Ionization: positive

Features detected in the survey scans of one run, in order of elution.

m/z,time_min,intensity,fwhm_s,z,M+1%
143.963,12.83,4.5e1,23,-,-
468.382,12.85,4.7e1,4,-,-
158.005,12.86,6.9e1,45,-,-
186.972,12.87,6.4e1,7,-,-
223.992,12.90,4.4e1,4,-,-
600.451,12.90,3.5e1,3,-,-
149.956,12.90,3.8e1,14,-,-
380.324,12.91,3.5e1,5,-,-
600.450,12.94,3.7e1,7,-,-
115.966,12.96,3.8e1,33,-,-
512.404,12.97,5.2e1,8,-,-
440.349,12.98,5.6e1,12,-,-
528.398,12.98,5.5e1,13,-,-
182.965,12.99,6.3e1,5,-,-
141.962,13.01,5.3e1,10,-,-
143.965,13.01,4.7e1,3,-,-
335.276,13.01,3.5e1,7,-,-
182.969,13.02,6.6e1,6,-,-
484.371,13.03,5.5e1,8,1,43
468.374,13.05,4.8e1,16,-,-
528.407,13.05,4.7e1,7,-,-
424.353,13.07,5.0e1,6,-,-
130.009,13.07,4.0e1,11,-,-
184.986,13.07,9.4e1,41,-,-
410.343,13.07,4.3e1,5,-,-
186.973,13.09,6.7e1,4,-,-
484.379,13.09,5.3e1,4,-,-
139.989,13.12,9.8e1,51,-,-
186.982,13.16,4.4e1,4,-,-
140.994,13.18,4.2e1,6,-,-
424.348,13.19,4.8e1,5,-,-
498.396,13.19,3.9e1,15,-,-
512.400,13.21,3.9e1,3,-,-
614.463,13.22,4.6e1,10,1,46
484.376,13.26,7.1e1,15,-,-
115.967,13.28,4.7e1,13,-,-
526.416,13.28,4.8e1,16,-,-
484.383,13.29,5.0e1,5,-,-
145.961,13.30,3.7e1,3,-,-
528.409,13.32,5.3e1,8,-,-
556.431,13.32,3.8e1,12,-,-
186.976,13.34,7.6e1,12,-,-
143.962,13.34,6.2e1,26,-,-
158.965,13.34,6.2e1,17,-,-
149.954,13.34,4.5e1,6,-,-
154.976,13.34,4.2e1,5,-,-
154.969,13.35,3.6e1,7,-,-
512.396,13.37,3.8e1,10,-,-
366.315,13.39,4.4e1,19,-,-
454.359,13.39,4.2e1,5,-,-
410.355,13.40,5.7e1,5,-,-
186.984,13.40,5.1e1,7,-,-
570.444,13.42,5.0e1,29,-,-
482.390,13.43,4.2e1,4,-,-
141.962,13.45,4.6e1,3,-,-
149.955,13.45,4.5e1,5,-,-
223.989,13.45,5.7e1,33,-,-
658.495,13.46,4.2e1,6,-,-
498.389,13.46,3.9e1,6,-,-
572.424,13.47,4.0e1,9,-,-
366.320,13.49,3.8e1,3,-,-
512.399,13.50,3.5e1,3,-,-
482.404,13.50,6.1e1,3,-,-
154.974,13.51,4.2e1,7,-,-
528.402,13.54,5.6e1,5,-,-
790.563,13.55,4.4e1,12,-,-
570.442,13.56,4.6e1,5,-,-
512.404,13.56,4.2e1,4,-,-
600.459,13.56,3.6e1,7,-,-
410.349,13.57,6.4e1,5,-,-
702.524,13.57,5.1e1,5,-,-
454.371,13.59,4.2e1,6,-,-
149.956,13.59,3.7e1,9,-,-
440.352,13.60,5.8e1,26,-,-
746.541,13.61,5.5e1,14,-,-
141.960,13.61,4.6e1,13,-,-
572.439,13.61,3.6e1,5,-,-
366.314,13.61,3.8e1,12,-,-
834.589,13.62,4.8e1,11,-,-
484.371,13.63,6.7e1,8,-,-
424.367,13.64,5.3e1,5,-,-
468.379,13.65,4.9e1,7,-,-
556.423,13.65,3.9e1,6,-,-
747.546,13.67,3.9e1,8,-,-
410.355,13.68,6.4e1,10,-,-
468.387,13.68,4.2e1,6,-,-
394.342,13.68,3.5e1,7,-,-
790.566,13.69,6.4e1,10,-,-
158.965,13.70,5.1e1,3,-,-
438.378,13.71,5.4e1,5,-,-
396.340,13.71,4.9e1,5,-,-
154.977,13.71,4.7e1,3,-,-
141.990,13.71,4.4e1,4,-,-
165.987,13.71,3.9e1,16,-,-
526.422,13.72,7.0e1,10,-,-
141.986,13.73,5.4e1,3,-,-
482.392,13.73,5.1e1,8,-,-
149.954,13.73,3.8e1,8,-,-
790.562,13.75,7.3e1,5,-,-
440.354,13.76,6.1e1,7,-,-
747.550,13.76,4.1e1,6,-,-
498.392,13.77,3.8e1,14,-,-
450.401,13.77,3.6e1,3,-,-
834.586,13.78,5.5e1,5,-,-
526.416,13.80,6.1e1,3,-,-
140.995,13.80,5.1e1,4,-,-
657.280,13.80,4.5e1,7,-,-
454.371,13.81,5.2e1,4,-,-
659.499,13.83,5.0e1,9,-,-
791.565,13.83,4.5e1,16,-,-
223.989,13.84,7.5e1,26,-,-
878.613,13.85,3.9e1,13,-,-
528.407,13.86,5.9e1,25,-,-
542.427,13.86,3.5e1,5,-,-
165.988,13.87,3.5e1,11,-,-
410.350,13.88,6.7e1,4,-,-
703.520,13.88,5.4e1,14,-,-
427.380,13.88,4.3e1,12,-,-
790.568,13.89,8.6e1,11,1,46
284.910,13.90,3.5e1,4,-,-
411.360,13.90,3.5e1,5,-,-
834.589,13.91,5.7e1,3,1,71
366.312,13.91,3.5e1,2,-,-
438.380,13.92,7.9e1,7,-,-
440.352,13.92,6.8e1,5,-,-
396.333,13.92,4.6e1,31,1,42
747.544,13.93,5.7e1,10,-,-
476.407,13.94,3.5e1,5,-,-
498.395,13.94,4.5e1,13,-,-
746.542,13.95,1.0e2,27,1,43
438.387,13.95,9.6e1,9,-,-
659.499,13.95,5.6e1,4,-,-
448.386,13.95,4.0e1,6,-,-
102.129,13.95,3.5e1,39,-,-
424.370,13.96,7.6e1,12,-,-
452.400,13.96,7.1e1,10,-,-
600.464,13.96,3.6e1,6,-,-
424.376,13.97,7.5e1,10,-,-
144.984,13.97,3.6e1,17,-,-
760.552,13.97,3.6e1,6,-,-
141.986,13.98,5.8e1,9,-,-
243.884,13.98,4.4e1,13,-,-
702.518,13.99,1.2e2,53,-,-
186.978,13.99,7.6e1,25,-,-
512.407,13.99,6.2e1,26,-,-
182.966,14.00,9.5e1,42,-,-
572.439,14.00,5.7e1,5,-,-
439.384,14.00,3.7e1,5,-,-
571.457,14.00,4.8e1,8,-,-
102.127,14.00,3.8e1,4,-,-
436.381,14.01,5.3e1,9,-,-
790.575,14.02,6.8e1,5,-,-
550.512,14.02,4.5e1,17,-,-
542.429,14.02,3.6e1,9,-,-
672.510,14.03,4.0e1,10,-,-
394.347,14.03,3.9e1,5,-,-
659.502,14.04,5.4e1,3,-,-
440.365,14.05,8.0e1,3,-,-
141.985,14.05,6.1e1,4,-,-
528.400,14.06,7.0e1,10,-,-
571.448,14.06,5.5e1,15,-,-
703.520,14.06,4.9e1,10,-,-
498.398,14.06,4.5e1,8,-,-
186.981,14.07,5.9e1,3,-,-
410.351,14.08,7.3e1,10,-,-
366.318,14.08,4.8e1,7,-,-
115.966,14.08,4.8e1,69,-,-
396.334,14.08,4.0e1,5,-,-
614.471,14.09,1.5e2,58,-,-
659.494,14.09,5.5e1,7,-,-
158.965,14.09,4.9e1,14,-,-
487.361,14.09,4.1e1,7,-,-
834.599,14.10,4.5e1,7,-,-
439.394,14.10,4.3e1,10,-,-
538.520,14.10,3.7e1,4,-,-
496.413,14.11,5.7e1,6,-,-
422.368,14.11,4.9e1,18,-,-
380.322,14.11,4.1e1,7,-,-
165.990,14.11,3.7e1,13,-,-
412.385,14.11,3.6e1,28,-,-
482.405,14.11,9.2e1,8,-,-
790.565,14.11,7.1e1,12,-,-
476.421,14.11,3.9e1,4,-,-
572.434,14.12,6.5e1,5,-,-
450.404,14.12,5.9e1,15,-,-
483.416,14.12,3.5e1,4,-,-
658.495,14.13,1.3e2,15,-,-
508.474,14.13,3.8e1,11,-,-
468.443,14.13,3.7e1,5,-,-
424.376,14.14,7.4e1,8,-,-
438.385,14.15,1.1e2,6,-,-
452.399,14.15,9.6e1,8,-,-
522.489,14.15,4.1e1,17,-,-
526.422,14.16,1.3e2,60,-,-
746.540,14.16,8.5e1,23,-,-
436.379,14.16,5.1e1,5,-,-
556.430,14.16,4.5e1,5,-,-
440.421,14.16,4.0e1,6,-,-
628.484,14.16,3.8e1,5,-,-
662.220,14.16,3.7e1,7,-,-
570.447,14.16,1.4e2,43,-,-
540.430,14.16,4.8e1,10,-,-
143.962,14.17,8.7e1,43,-,-
478.430,14.17,4.3e1,16,-,-
141.986,14.18,6.8e1,12,-,-
548.507,14.18,3.5e1,23,-,-
484.381,14.19,7.5e1,6,-,-
450.397,14.19,7.3e1,6,-,-
436.389,14.19,5.0e1,7,-,-
448.391,14.19,3.8e1,3,-,-
572.445,14.20,6.1e1,4,-,-
571.451,14.20,5.7e1,12,-,-
747.550,14.20,4.3e1,7,-,-
102.130,14.20,4.1e1,18,-,-
482.395,14.21,1.2e2,9,-,-
356.384,14.21,5.0e1,11,-,-
662.210,14.21,4.5e1,6,-,-
556.439,14.21,4.1e1,9,-,-
394.343,14.21,3.6e1,6,-,-
186.980,14.22,7.6e1,19,-,-
615.475,14.22,6.2e1,6,-,-
443.329,14.22,3.9e1,10,-,-
145.958,14.22,3.7e1,12,-,-
615.466,14.22,5.9e1,10,-,-
678.245,14.22,4.2e1,11,-,-
661.213,14.23,8.9e1,15,-,-
528.412,14.23,8.4e1,26,-,-
141.964,14.23,5.7e1,6,-,-
396.339,14.23,5.1e1,11,-,-
747.542,14.23,4.5e1,8,-,-
538.524,14.23,4.4e1,6,-,-
524.501,14.23,3.8e1,9,-,-
424.381,14.25,6.8e1,7,-,-
476.415,14.26,6.5e1,13,-,-
436.380,14.26,5.4e1,6,-,-
366.316,14.26,3.8e1,2,-,-
485.372,14.27,3.5e1,6,-,-
436.391,14.27,5.0e1,5,-,-
520.467,14.28,4.3e1,10,-,-
508.475,14.28,4.3e1,13,-,-
790.559,14.28,4.0e1,6,-,-
410.351,14.29,7.7e1,10,-,-
394.346,14.29,4.7e1,4,-,-
658.496,14.30,1.2e2,27,-,-
496.413,14.30,7.2e1,6,-,-
426.401,14.30,5.0e1,8,-,-
451.394,14.30,3.8e1,3,-,-
562.525,14.30,3.7e1,13,-,-
498.399,14.31,5.4e1,6,-,-
243.884,14.31,5.1e1,15,-,-
538.517,14.31,4.3e1,7,-,-
165.989,14.31,3.9e1,38,-,-
576.534,14.31,3.8e1,4,-,-
448.375,14.31,3.7e1,5,-,-
462.400,14.32,6.5e1,18,-,-
149.955,14.32,4.3e1,40,-,-
143.961,14.33,7.9e1,9,-,-
506.461,14.33,5.1e1,9,-,-
512.396,14.33,4.8e1,8,-,-
536.501,14.33,4.7e1,9,-,-
335.277,14.33,3.9e1,14,-,-
532.466,14.33,3.8e1,11,-,-
182.963,14.33,1.2e2,41,1,18
494.462,14.33,4.8e1,10,-,-
527.426,14.33,3.9e1,5,-,-
440.350,14.34,5.7e1,12,-,-
284.910,14.34,4.6e1,19,-,-
659.498,14.34,4.6e1,6,-,-
454.363,14.35,5.8e1,5,-,-
552.531,14.35,5.0e1,10,-,-
502.421,14.35,3.7e1,4,-,-
452.403,14.36,1.2e2,19,-,-
546.481,14.36,3.9e1,4,-,-
145.956,14.36,3.9e1,8,-,-
660.491,14.36,3.6e1,9,-,-
656.254,14.36,3.5e1,5,-,-
484.376,14.37,8.5e1,13,-,-
422.359,14.37,5.5e1,4,-,-
548.496,14.37,4.5e1,4,-,-
655.263,14.38,6.8e1,16,-,-
615.476,14.38,5.3e1,4,-,-
566.547,14.38,4.5e1,4,-,-
580.563,14.38,3.6e1,4,-,-
482.406,14.38,1.1e2,10,-,-
366.317,14.38,4.9e1,8,-,-
584.467,14.38,4.8e1,4,-,-
394.342,14.38,4.4e1,7,-,-
428.413,14.38,4.0e1,11,-,-
243.882,14.39,5.7e1,6,-,-
616.453,14.39,4.4e1,16,-,-
143.964,14.40,8.8e1,6,-,-
410.355,14.40,7.2e1,7,-,-
465.396,14.40,6.4e1,10,-,-
494.453,14.40,5.7e1,4,-,-
540.431,14.40,5.2e1,10,-,-
576.533,14.40,4.5e1,4,-,-
592.561,14.40,4.2e1,4,-,-
552.541,14.41,3.8e1,5,-,-
491.426,14.41,3.7e1,16,-,-
564.536,14.42,5.0e1,3,-,-
574.513,14.42,3.7e1,5,-,-
512.408,14.43,5.8e1,17,-,-
560.502,14.43,4.9e1,14,-,-
443.336,14.43,3.6e1,4,-,-
578.548,14.43,4.6e1,7,-,-
571.458,14.44,5.7e1,4,-,-
463.402,14.44,3.9e1,5,-,-
604.563,14.44,3.6e1,10,-,-
548.502,14.45,5.9e1,10,-,-
552.532,14.45,5.5e1,4,-,-
790.552,14.45,4.3e1,3,-,-
399.311,14.45,3.7e1,5,-,-
223.988,14.46,9.0e1,33,-,-
550.513,14.46,6.1e1,8,-,-
448.388,14.46,4.5e1,11,-,-
438.388,14.47,1.2e2,28,-,-
478.431,14.47,8.5e1,14,-,-
494.459,14.47,5.8e1,6,-,-
243.886,14.47,5.6e1,5,-,-
440.350,14.47,5.5e1,3,-,-
659.512,14.47,5.1e1,5,-,-
102.129,14.47,4.6e1,10,-,-
560.512,14.47,4.4e1,5,-,-
716.536,14.47,3.6e1,12,-,-
573.440,14.47,3.5e1,5,-,-
141.985,14.48,8.5e1,16,-,-
424.375,14.48,7.9e1,20,-,-
506.457,14.48,6.4e1,11,-,-
516.447,14.48,4.3e1,11,-,-
580.557,14.48,3.7e1,6,-,-
467.426,14.49,5.4e1,8,-,-
527.421,14.49,5.0e1,14,-,-
454.429,14.49,7.4e1,9,-,-
474.396,14.49,4.3e1,15,-,-
570.447,14.50,1.1e2,6,-,-
488.412,14.50,5.5e1,18,1,46
284.907,14.50,5.4e1,5,-,-
456.438,14.50,4.3e1,2,-,-
570.454,14.51,1.0e2,5,-,-
410.348,14.51,8.1e1,8,-,-
440.417,14.51,7.6e1,17,-,-
562.520,14.51,5.8e1,8,1,56
510.491,14.51,5.6e1,19,-,-
524.508,14.51,4.9e1,5,-,-
481.437,14.51,4.3e1,9,-,-
554.552,14.51,3.6e1,8,-,-
144.987,14.51,3.5e1,3,-,-
492.441,14.52,7.7e1,7,-,-
380.320,14.52,4.1e1,8,-,-
115.969,14.52,3.8e1,3,-,-
423.350,14.52,3.7e1,4,-,-
396.335,14.53,5.7e1,17,-,-
479.435,14.53,5.1e1,6,-,-
421.347,14.53,4.4e1,27,-,-
451.395,14.53,4.1e1,11,-,-
615.466,14.54,4.9e1,6,-,-
500.412,14.54,4.4e1,11,-,-
558.487,14.54,3.6e1,3,-,-
528.408,14.54,8.7e1,5,-,-
462.397,14.54,6.3e1,13,-,-
366.317,14.54,4.9e1,8,-,-
379.303,14.54,3.7e1,11,-,-
502.426,14.55,5.0e1,8,-,-
574.510,14.55,4.9e1,7,-,-
514.429,14.55,3.9e1,4,-,-
141.959,14.55,3.6e1,5,-,-
702.527,14.56,6.3e1,5,-,-
564.541,14.56,6.1e1,3,-,-
530.455,14.56,4.7e1,3,-,-
439.401,14.56,4.0e1,7,-,-
434.364,14.56,3.6e1,14,-,-
524.502,14.57,5.9e1,5,-,-
512.399,14.57,5.0e1,4,-,-
572.418,14.57,4.6e1,3,-,-
485.373,14.57,4.5e1,10,-,-
448.385,14.57,4.0e1,4,-,-
367.188,14.57,3.6e1,4,-,-
451.390,14.57,3.5e1,3,-,-
256.264,14.58,7.6e1,8,-,-
584.467,14.58,5.9e1,3,-,-
426.401,14.59,7.2e1,11,-,-
479.430,14.60,5.3e1,10,-,-
441.416,14.60,4.9e1,5,-,-
243.884,14.61,6.5e1,7,-,-
396.335,14.61,6.2e1,15,-,-
456.445,14.61,4.9e1,6,-,-
477.414,14.61,4.6e1,7,-,-
618.586,14.61,3.8e1,6,-,-
544.470,14.61,3.7e1,7,-,-
521.468,14.61,3.5e1,7,-,-
453.411,14.62,5.6e1,12,-,-
243.888,14.62,5.5e1,6,-,-
577.538,14.62,3.8e1,10,-,-
498.393,14.63,6.7e1,21,-,-
516.442,14.63,6.0e1,8,-,-
455.436,14.63,3.6e1,7,-,-
598.494,14.63,3.6e1,5,-,-
639.275,14.64,6.2e1,12,-,-
514.425,14.64,4.5e1,3,-,-
412.380,14.64,4.2e1,5,-,-
